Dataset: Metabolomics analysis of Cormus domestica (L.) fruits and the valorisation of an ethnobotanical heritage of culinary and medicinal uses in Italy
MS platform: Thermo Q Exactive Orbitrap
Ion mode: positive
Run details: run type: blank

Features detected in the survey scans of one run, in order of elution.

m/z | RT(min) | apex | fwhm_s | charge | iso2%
442.3003 | 12.84 | 4.1e5 | 9 | - | -
381.2969 | 12.84 | 3.8e5 | 5 | - | -
257.1357 | 12.84 | 3.1e5 | 3 | - | -
170.9932 | 12.84 | 3.0e5 | 3 | - | -
337.2707 | 12.84 | 3.9e5 | 4 | - | -
178.9838 | 12.84 | 3.7e5 | 5 | - | -
100.0755 | 12.84 | 3.5e5 | 2 | - | -
297.2399 | 12.84 | 3.4e5 | 2 | - | -
230.9659 | 12.84 | 3.4e5 | 3 | - | -
125.1071 | 12.85 | 4.4e5 | 11 | - | -
311.1824 | 12.85 | 3.7e5 | 4 | - | -
146.0295 | 12.85 | 3.4e5 | 2 | - | -
205.0860 | 12.85 | 4.1e5 | 11 | - | -
144.1380 | 12.85 | 3.3e5 | 2 | - | -
104.1068 | 12.86 | 3.5e5 | 5 | - | -
448.8623 | 12.87 | 1.2e6 | 68 | - | -
157.0467 | 12.87 | 6.4e5 | 62 | - | -
134.9803 | 12.87 | 4.3e5 | 2 | - | -
149.9971 | 12.87 | 3.2e5 | 4 | - | -
265.1792 | 12.87 | 4.6e5 | 59 | - | -
361.2341 | 12.87 | 3.8e5 | 7 | - | -
285.1669 | 12.88 | 5.0e5 | 120 | - | -
90.0912 | 12.88 | 4.0e5 | 11 | - | -
331.2162 | 12.88 | 4.0e5 | 8 | - | -
335.1249 | 12.88 | 5.8e5 | 116 | - | -
516.8496 | 12.88 | 5.5e5 | 24 | - | -
440.8685 | 12.88 | 4.6e5 | 13 | - | -
832.8198 | 12.88 | 3.4e5 | 3 | - | -
172.0364 | 12.88 | 3.3e5 | 2 | - | -
307.2241 | 12.88 | 3.3e5 | 2 | - | -
155.1038 | 12.89 | 7.3e5 | 38 | - | -
239.0886 | 12.89 | 6.2e5 | 59 | - | -
113.1071 | 12.89 | 4.7e5 | 53 | - | -
372.8814 | 12.89 | 4.4e5 | 4 | - | -
87.0828 | 12.89 | 4.2e5 | 2 | - | -
123.0915 | 12.89 | 4.2e5 | 7 | - | -
856.7437 | 12.89 | 4.1e5 | 8 | - | -
360.3232 | 12.89 | 3.6e5 | 2 | - | -
269.1719 | 12.89 | 3.3e5 | 2 | - | -
149.0182 | 12.89 | 9.0e5 | 4 | - | -
193.0829 | 12.89 | 5.4e5 | 120 | - | -
372.3185 | 12.89 | 4.2e5 | 10 | - | -
167.0676 | 12.89 | 4.0e5 | 8 | - | -
193.1308 | 12.89 | 3.9e5 | 33 | - | -
120.0558 | 12.89 | 3.7e5 | 4 | - | -
450.8593 | 12.90 | 7.0e5 | 58 | - | -
225.1456 | 12.90 | 4.3e5 | 14 | - | -
72.0806 | 12.90 | 3.1e5 | 3 | - | -
255.1562 | 12.90 | 1.7e6 | 122 | - | -
162.9914 | 12.90 | 1.4e6 | 4 | - | -
90.9777 | 12.90 | 5.9e5 | 4 | - | -
193.9954 | 12.90 | 3.3e5 | 3 | - | -
212.9352 | 12.90 | 3.1e5 | 3 | - | -
202.1798 | 12.91 | 4.2e5 | 103 | - | -
379.2812 | 12.91 | 4.6e5 | 15 | - | -
100.0755 | 12.91 | 4.1e5 | 5 | - | -
283.2630 | 12.91 | 3.8e5 | 4 | - | -
241.1043 | 12.91 | 3.6e5 | 3 | - | -
172.1020 | 12.92 | 3.1e5 | 4 | - | -
133.0296 | 12.93 | 7.2e5 | 8 | - | -
276.2294 | 12.93 | 7.1e5 | 19 | - | -
161.0594 | 12.93 | 4.7e5 | 10 | - | -
297.2399 | 12.93 | 3.6e5 | 5 | - | -
109.1010 | 12.93 | 3.5e5 | 4 | - | -
185.0416 | 12.93 | 4.7e5 | 42 | - | -
255.2314 | 12.93 | 4.0e5 | 2 | - | -
302.8595 | 12.93 | 3.6e5 | 4 | - | -
269.1720 | 12.93 | 3.4e5 | 3 | - | -
73.0132 | 12.93 | 3.3e5 | 3 | - | -
144.1380 | 12.93 | 3.3e5 | 2 | - | -
107.0370 | 12.94 | 8.5e5 | 49 | - | -
855.7395 | 12.94 | 6.7e5 | 44 | - | -
210.9054 | 12.94 | 4.0e5 | 3 | - | -
584.8371 | 12.94 | 3.3e5 | 2 | - | -
104.1068 | 12.94 | 3.0e5 | 2 | - | -
283.1513 | 12.94 | 2.9e5 | 3 | - | -
130.9829 | 12.94 | 2.9e5 | 2 | - | -
591.4952 | 12.94 | 7.5e5 | 3 | - | -
134.9803 | 12.94 | 3.7e5 | 4 | - | -
289.1773 | 12.94 | 3.2e5 | 2 | - | -
287.1323 | 12.95 | 3.4e5 | 4 | - | -
690.8284 | 12.95 | 3.2e5 | 4 | - | -
380.8752 | 12.96 | 1.2e6 | 62 | - | -
133.0302 | 12.96 | 6.4e5 | 6 | - | -
171.0737 | 12.96 | 4.3e5 | 6 | - | -
311.1825 | 12.96 | 3.4e5 | 4 | - | -
76.0472 | 12.97 | 5.2e5 | 110 | - | -
155.0675 | 12.97 | 5.0e5 | 33 | - | -
295.1513 | 12.97 | 3.6e5 | 3 | - | -
140.0680 | 12.97 | 4.0e5 | 6 | - | -
135.0384 | 12.98 | 1.5e6 | 64 | - | -
828.7122 | 12.98 | 4.6e5 | 22 | - | -
413.3226 | 12.98 | 3.8e5 | 10 | - | -
149.0069 | 12.99 | 1.5e6 | 4 | - | -
149.0180 | 12.99 | 1.2e6 | 6 | - | -
123.0551 | 12.99 | 4.1e5 | 5 | - | -
418.8792 | 12.99 | 1.3e6 | 10 | - | -
338.3411 | 12.99 | 5.8e5 | 11 | - | -
302.8594 | 12.99 | 4.7e5 | 4 | - | -
253.1042 | 12.99 | 3.9e5 | 3 | - | -
121.0526 | 12.99 | 3.8e5 | 9 | - | -
304.8563 | 12.99 | 3.6e5 | 7 | - | -
379.2451 | 12.99 | 3.5e5 | 3 | - | -
350.8919 | 13.00 | 1.8e6 | 19 | - | -
170.9573 | 13.00 | 7.5e5 | 97 | - | -
314.9307 | 13.00 | 6.5e5 | 7 | - | -
384.8709 | 13.00 | 5.1e5 | 51 | - | -
617.5107 | 13.00 | 1.3e6 | 3 | 1 | -
133.0396 | 13.00 | 7.2e5 | 6 | - | -
510.8331 | 13.00 | 6.4e5 | 6 | - | -
554.8541 | 13.00 | 5.4e5 | 77 | - | -
252.9604 | 13.00 | 5.2e5 | 13 | - | -
262.9922 | 13.00 | 5.0e5 | 5 | - | -
248.8964 | 13.01 | 1.3e6 | 39 | - | -
152.0457 | 13.01 | 8.6e5 | 63 | - | -
116.9893 | 13.01 | 8.2e5 | 7 | - | -
230.9659 | 13.01 | 6.0e5 | 9 | - | -
381.2605 | 13.01 | 4.1e5 | 6 | - | -
149.0056 | 13.02 | 2.0e6 | 5 | - | -
246.8976 | 13.02 | 2.1e6 | 40 | - | -
214.9171 | 13.02 | 1.6e6 | 7 | - | -
376.8551 | 13.02 | 1.0e6 | 8 | - | -
725.4952 | 13.02 | 6.0e5 | 2 | - | -
153.0428 | 13.03 | 1.5e6 | 11 | - | -
151.0813 | 13.03 | 1.3e6 | 69 | - | -
442.8455 | 13.03 | 8.3e5 | 7 | - | -
264.9541 | 13.03 | 7.3e5 | 6 | - | -
126.9893 | 13.03 | 6.2e5 | 3 | - | -
374.8583 | 13.03 | 1.5e6 | 7 | - | -
209.0330 | 13.03 | 1.2e6 | 8 | - | -
186.0070 | 13.03 | 5.6e5 | 3 | - | -
176.0226 | 13.04 | 1.3e6 | 9 | - | -
144.0323 | 13.04 | 1.3e6 | 68 | - | -
310.8669 | 13.04 | 1.3e6 | 6 | - | -
195.0173 | 13.04 | 1.2e6 | 10 | - | -
127.1227 | 13.04 | 7.5e5 | 105 | - | -
591.4945 | 13.04 | 6.9e5 | 2 | - | -
149.9716 | 13.04 | 5.4e5 | 15 | - | -
163.0273 | 13.04 | 1.9e6 | 9 | - | -
138.9892 | 13.04 | 1.1e6 | 13 | - | -
178.9830 | 13.04 | 7.5e5 | 6 | - | -
119.9815 | 13.04 | 7.3e5 | 5 | - | -
117.9819 | 13.05 | 1.5e6 | 17 | - | -
157.0018 | 13.05 | 9.0e5 | 9 | - | -
136.0041 | 13.05 | 6.7e5 | 6 | - | -
308.8682 | 13.05 | 1.9e6 | 7 | - | -
235.0848 | 13.05 | 1.4e6 | 9 | - | -
907.7712 | 13.05 | 1.4e6 | 68 | - | -
190.0383 | 13.05 | 1.4e6 | 7 | - | -
174.9668 | 13.05 | 1.4e6 | 5 | - | -
159.0156 | 13.05 | 1.0e6 | 9 | - | -
185.0310 | 13.05 | 9.6e5 | 5 | - | -
223.0486 | 13.05 | 8.8e5 | 6 | - | -
175.0323 | 13.05 | 8.5e5 | 13 | - | -
110.0085 | 13.05 | 8.3e5 | 66 | - | -
217.0743 | 13.05 | 8.0e5 | 7 | - | -
249.0254 | 13.05 | 7.9e5 | 7 | - | -
120.0195 | 13.05 | 7.3e5 | 8 | - | -
150.0083 | 13.05 | 7.0e5 | 20 | - | -
124.9756 | 13.05 | 6.8e5 | 8 | - | -
107.0009 | 13.05 | 6.7e5 | 2 | - | -
196.0135 | 13.05 | 6.4e5 | 6 | - | -
131.0013 | 13.06 | 1.6e6 | 11 | - | -
271.9132 | 13.06 | 1.3e6 | 8 | - | -
881.7554 | 13.06 | 1.3e6 | 65 | - | -
464.7903 | 13.06 | 1.1e6 | 7 | - | -
827.7085 | 13.06 | 1.0e6 | 19 | - | -
142.9558 | 13.06 | 1.0e6 | 4 | - | -
280.2631 | 13.06 | 9.5e5 | 4 | - | -
135.9996 | 13.06 | 9.4e5 | 12 | - | -
130.9650 | 13.06 | 8.4e5 | 6 | - | -
118.9671 | 13.06 | 8.1e5 | 13 | - | -
400.8680 | 13.06 | 7.1e5 | 3 | - | -
106.0403 | 13.06 | 6.9e5 | 64 | - | -
315.8861 | 13.06 | 6.8e5 | 9 | - | -
659.4995 | 13.06 | 5.8e5 | 3 | - | -
203.0587 | 13.06 | 1.9e6 | 9 | - | -
256.8943 | 13.06 | 1.7e6 | 6 | - | -
320.8539 | 13.06 | 9.8e5 | 5 | - | -
178.9832 | 13.06 | 9.8e5 | 5 | - | -
91.9562 | 13.06 | 8.8e5 | 11 | - | -
112.0068 | 13.06 | 6.6e5 | 5 | - | -
296.9025 | 13.06 | 6.5e5 | 3 | - | -
242.8795 | 13.07 | 2.1e6 | 6 | - | -
290.9176 | 13.07 | 1.4e6 | 6 | - | -
140.9461 | 13.07 | 1.2e6 | 7 | - | -
258.8913 | 13.07 | 9.0e5 | 7 | - | -
249.1006 | 13.07 | 6.8e5 | 4 | - | -
370.9233 | 13.07 | 5.6e5 | 6 | - | -
426.8310 | 13.08 | 2.3e6 | 6 | - | -
436.3416 | 13.08 | 2.1e6 | 8 | - | -
191.0224 | 13.08 | 1.7e6 | 8 | - | -
178.9103 | 13.08 | 1.7e6 | 8 | - | -
279.9104 | 13.08 | 1.6e6 | 7 | - | -
324.2165 | 13.08 | 1.4e6 | 8 | - | -
464.3727 | 13.08 | 1.0e6 | 6 | - | -
281.9072 | 13.08 | 1.0e6 | 6 | - | -
192.9859 | 13.08 | 9.6e5 | 6 | - | -
460.7953 | 13.08 | 9.5e5 | 5 | - | -
123.9749 | 13.08 | 8.7e5 | 12 | - | -
130.1224 | 13.08 | 8.4e5 | 13 | - | -
338.8979 | 13.08 | 7.6e5 | 8 | - | -
254.9323 | 13.08 | 6.8e5 | 8 | - | -
828.7100 | 13.08 | 6.7e5 | 4 | - | -
124.9573 | 13.08 | 6.4e5 | 6 | - | -
130.9829 | 13.08 | 5.6e5 | 4 | - | -
89.9607 | 13.08 | 2.2e6 | 12 | - | -
259.0660 | 13.08 | 1.8e6 | 17 | - | -
184.9951 | 13.08 | 1.8e6 | 10 | - | -
416.3727 | 13.08 | 1.7e6 | 7 | - | -
338.2318 | 13.08 | 1.4e6 | 8 | - | -
161.9856 | 13.08 | 1.4e6 | 11 | - | -
462.7919 | 13.08 | 1.4e6 | 6 | - | -
547.3984 | 13.08 | 1.3e6 | 10 | - | -
262.8496 | 13.08 | 1.2e6 | 5 | - | -
176.9656 | 13.08 | 1.2e6 | 6 | - | -
292.9161 | 13.08 | 1.1e6 | 6 | - | -
350.8814 | 13.08 | 9.5e5 | 4 | - | -
430.8263 | 13.08 | 8.9e5 | 5 | - | -
186.9577 | 13.08 | 8.7e5 | 6 | - | -
280.1620 | 13.08 | 8.7e5 | 9 | - | -
283.9061 | 13.08 | 6.8e5 | 6 | - | -
138.9514 | 13.08 | 6.5e5 | 4 | - | -
182.9020 | 13.08 | 5.6e5 | 3 | - | -
110.9227 | 13.09 | 2.1e6 | 8 | - | -
318.8797 | 13.09 | 1.7e6 | 3 | - | -
131.9951 | 13.09 | 1.4e6 | 11 | - | -
150.9560 | 13.09 | 1.4e6 | 7 | - | -
180.9090 | 13.09 | 1.2e6 | 8 | - | -
167.9825 | 13.09 | 1.2e6 | 13 | - | -
318.8554 | 13.09 | 1.1e6 | 5 | - | -
125.9800 | 13.09 | 8.8e5 | 12 | - | -
309.8695 | 13.09 | 7.9e5 | 6 | - | -
386.8423 | 13.09 | 7.5e5 | 5 | - | -
388.8407 | 13.09 | 6.8e5 | 4 | - | -
115.0752 | 13.09 | 6.5e5 | 3 | - | -
194.9847 | 13.09 | 5.8e5 | 3 | - | -
392.8102 | 13.09 | 2.2e6 | 5 | - | -
98.9611 | 13.09 | 2.1e6 | 11 | - | -
110.9781 | 13.09 | 1.9e6 | 8 | - | -
362.8640 | 13.09 | 1.7e6 | 5 | - | -
318.8709 | 13.09 | 1.5e6 | 12 | - | -
99.9604 | 13.09 | 1.4e6 | 7 | - | -
303.8768 | 13.09 | 1.3e6 | 5 | - | -
316.8585 | 13.09 | 1.2e6 | 5 | - | -
388.8157 | 13.09 | 1.1e6 | 5 | - | -
154.9678 | 13.09 | 1.0e6 | 7 | - | -
312.9232 | 13.09 | 9.8e5 | 5 | - | -
330.8375 | 13.09 | 9.8e5 | 4 | - | -
396.8056 | 13.09 | 9.4e5 | 5 | - | -
114.9738 | 13.09 | 8.1e5 | 5 | - | -
154.9644 | 13.09 | 7.5e5 | 13 | - | -
305.1565 | 13.09 | 6.0e5 | 2 | - | -
424.8341 | 13.10 | 1.9e6 | 6 | - | -
307.8721 | 13.10 | 1.5e6 | 4 | - | -
133.9724 | 13.10 | 1.5e6 | 12 | - | -
394.8078 | 13.10 | 1.4e6 | 5 | - | -
193.9954 | 13.10 | 1.4e6 | 8 | - | -
178.9782 | 13.10 | 1.4e6 | 5 | - | -
404.7921 | 13.10 | 1.2e6 | 5 | - | -
334.8326 | 13.10 | 1.1e6 | 6 | - | -
147.9516 | 13.10 | 1.0e6 | 9 | - | -
99.9688 | 13.10 | 9.9e5 | 11 | - | -
199.9893 | 13.10 | 9.5e5 | 11 | - | -
317.9115 | 13.10 | 9.3e5 | 6 | - | -
212.9352 | 13.10 | 8.5e5 | 9 | - | -
149.0199 | 13.10 | 7.2e5 | 4 | - | -
164.0011 | 13.10 | 2.1e6 | 9 | - | -
109.9585 | 13.10 | 1.9e6 | 8 | - | -
428.8290 | 13.10 | 1.9e6 | 5 | - | -
406.7902 | 13.10 | 1.8e6 | 4 | - | -
341.8953 | 13.10 | 1.7e6 | 5 | - | -
286.9586 | 13.10 | 1.7e6 | 6 | - | -
390.8129 | 13.10 | 1.7e6 | 5 | - | -
366.8589 | 13.10 | 1.6e6 | 5 | - | -
112.9215 | 13.10 | 1.6e6 | 6 | - | -
364.8605 | 13.10 | 1.5e6 | 6 | - | -
408.7875 | 13.10 | 1.4e6 | 4 | - | -
264.8466 | 13.10 | 1.3e6 | 5 | - | -
288.9555 | 13.10 | 1.3e6 | 8 | - | -
192.9756 | 13.10 | 1.2e6 | 6 | - | -
210.9364 | 13.10 | 1.2e6 | 9 | - | -
316.8736 | 13.10 | 8.9e5 | 13 | - | -
352.8796 | 13.10 | 7.1e5 | 4 | - | -
142.9433 | 13.10 | 6.5e5 | 6 | - | -
99.9502 | 13.10 | 5.6e5 | 4 | - | -
149.0183 | 13.11 | 1.9e6 | 6 | - | -
208.9395 | 13.11 | 1.7e6 | 11 | - | -
210.0065 | 13.11 | 1.6e6 | 12 | - | -
139.9877 | 13.11 | 1.5e6 | 11 | - | -
169.9601 | 13.11 | 1.4e6 | 8 | - | -
95.9543 | 13.11 | 1.4e6 | 8 | - | -
194.9751 | 13.11 | 1.1e6 | 9 | - | -
266.8452 | 13.11 | 1.1e6 | 4 | - | -
180.9999 | 13.11 | 9.1e5 | 11 | - | -
174.1849 | 13.11 | 9.1e5 | 68 | - | -
299.8711 | 13.11 | 8.9e5 | 4 | - | -
301.8706 | 13.11 | 8.3e5 | 3 | - | -
348.8844 | 13.11 | 8.0e5 | 4 | - | -
311.9365 | 13.11 | 7.8e5 | 6 | - | -
410.7860 | 13.11 | 6.7e5 | 3 | - | -
161.9692 | 13.11 | 1.8e6 | 10 | - | -
305.8737 | 13.11 | 1.6e6 | 5 | - | -
194.9796 | 13.11 | 1.3e6 | 12 | - | -
320.8687 | 13.11 | 1.2e6 | 8 | - | -
451.3606 | 13.11 | 1.0e6 | 8 | - | -
402.7949 | 13.11 | 9.2e5 | 5 | - | -
188.9909 | 13.12 | 1.7e6 | 6 | - | -
142.9566 | 13.12 | 1.1e6 | 4 | - | -
118.9820 | 13.12 | 1.0e6 | 5 | - | -
137.9525 | 13.12 | 7.7e5 | 4 | - | -
187.9748 | 13.12 | 7.7e5 | 6 | - | -
324.9036 | 13.12 | 6.7e5 | 1 | - | -
327.9071 | 13.12 | 2.2e6 | 9 | - | -
116.9717 | 13.12 | 2.1e6 | 10 | - | -
152.9690 | 13.12 | 1.9e6 | 10 | - | -
116.9478 | 13.12 | 1.6e6 | 10 | - | -
161.9605 | 13.12 | 1.5e6 | 8 | - | -
106.9635 | 13.12 | 1.5e6 | 11 | - | -
171.9586 | 13.12 | 1.1e6 | 6 | - | -
923.7435 | 13.12 | 9.5e5 | 9 | - | -
163.9648 | 13.12 | 8.7e5 | 10 | - | -
97.9514 | 13.12 | 8.6e5 | 6 | - | -
90.9484 | 13.12 | 6.2e5 | 3 | - | -
112.9749 | 13.13 | 1.2e6 | 7 | - | -
159.0128 | 13.13 | 8.4e5 | 32 | - | -
443.3333 | 13.13 | 5.7e5 | 3 | - | -
134.9803 | 13.13 | 1.4e6 | 9 | - | -
817.6673 | 13.13 | 1.3e6 | 10 | 1 | -
140.9955 | 13.13 | 1.3e6 | 11 | - | -
142.9565 | 13.13 | 9.5e5 | 2 | - | -
203.9928 | 13.13 | 7.9e5 | 9 | - | -
384.8167 | 13.13 | 7.6e5 | 7 | - | -
897.7279 | 13.13 | 7.4e5 | 8 | - | -
126.9718 | 13.13 | 7.1e5 | 7 | - | -
141.0022 | 13.14 | 2.1e6 | 60 | - | -
88.9527 | 13.14 | 1.4e6 | 12 | - | -
193.0080 | 13.14 | 1.3e6 | 9 | - | -
206.9871 | 13.14 | 1.1e6 | 19 | - | -
169.9800 | 13.14 | 8.9e5 | 11 | - | -
380.8220 | 13.14 | 8.4e5 | 5 | - | -
659.4993 | 13.14 | 6.9e5 | 2 | - | -
341.1564 | 13.14 | 6.1e5 | 6 | - | -
173.9611 | 13.14 | 9.5e5 | 28 | - | -
133.9906 | 13.14 | 6.9e5 | 2 | - | -
648.4613 | 13.15 | 1.6e6 | 4 | - | -
164.9763 | 13.15 | 1.1e6 | 4 | - | -
113.0959 | 13.15 | 9.9e5 | 37 | - | -
644.5291 | 13.15 | 7.2e5 | 3 | - | -
144.9536 | 13.15 | 7.0e5 | 2 | - | -
180.1356 | 13.15 | 6.2e5 | 5 | - | -
429.2395 | 13.15 | 1.9e6 | 8 | - | -
160.9821 | 13.15 | 1.3e6 | 11 | - | -
130.9793 | 13.15 | 1.1e6 | 13 | - | -
174.9690 | 13.15 | 9.8e5 | 3 | - | -
382.8188 | 13.15 | 9.8e5 | 6 | - | -
319.9107 | 13.15 | 8.2e5 | 10 | - | -
585.3542 | 13.15 | 8.2e5 | 7 | - | -
182.9018 | 13.15 | 7.9e5 | 9 | - | -
256.8528 | 13.15 | 5.6e5 | 5 | - | -
336.9304 | 13.16 | 1.0e6 | 9 | - | -
306.8898 | 13.16 | 8.8e5 | 5 | - | -
372.8278 | 13.16 | 8.0e5 | 4 | - | -
161.0083 | 13.16 | 7.2e5 | 3 | - | -
249.1843 | 13.16 | 6.7e5 | 11 | - | -
173.0208 | 13.16 | 5.0e5 | 2 | - | -
111.0204 | 13.16 | 1.0e6 | 6 | - | -
236.9064 | 13.16 | 7.5e5 | 4 | - | -
190.0135 | 13.16 | 7.0e5 | 7 | - | -
128.9635 | 13.16 | 5.9e5 | 9 | - | -
201.0234 | 13.17 | 8.9e5 | 48 | - | -
224.0342 | 13.17 | 8.7e5 | 9 | - | -
316.9126 | 13.17 | 7.5e5 | 5 | - | -
327.1773 | 13.17 | 7.5e5 | 6 | - | -
178.0288 | 13.17 | 7.4e5 | 9 | - | -
150.0082 | 13.17 | 5.4e5 | 5 | - | -
167.1065 | 13.17 | 5.3e5 | 3 | - | -
294.9420 | 13.17 | 2.0e6 | 6 | - | -
146.0026 | 13.17 | 2.0e6 | 13 | - | -
304.8930 | 13.17 | 1.7e6 | 8 | - | -
142.9605 | 13.17 | 1.2e6 | 6 | - | -
289.8804 | 13.17 | 1.2e6 | 8 | - | -
317.1145 | 13.17 | 1.1e6 | 9 | - | -
121.0437 | 13.17 | 1.0e6 | 6 | - | -
295.8825 | 13.17 | 9.5e5 | 8 | - | -
217.1431 | 13.17 | 7.6e5 | 9 | - | -
430.2428 | 13.17 | 5.0e5 | 2 | - | -
178.1223 | 13.17 | 4.7e5 | 2 | - | -
365.2656 | 13.17 | 4.2e5 | 3 | - | -
102.0993 | 13.18 | 2.2e6 | 133 | - | -
230.8893 | 13.18 | 1.3e6 | 7 | - | -
148.9737 | 13.18 | 1.3e6 | 13 | - | -
168.9190 | 13.18 | 1.2e6 | 6 | - | -
97.9684 | 13.18 | 1.1e6 | 6 | - | -
409.2708 | 13.18 | 1.1e6 | 12 | - | -
205.0857 | 13.18 | 8.1e5 | 9 | - | -
372.3184 | 13.18 | 5.9e5 | 3 | - | -
183.0624 | 13.18 | 5.5e5 | 4 | - | -
200.9453 | 13.18 | 7.7e5 | 6 | - | -
137.9895 | 13.18 | 7.1e5 | 5 | - | -
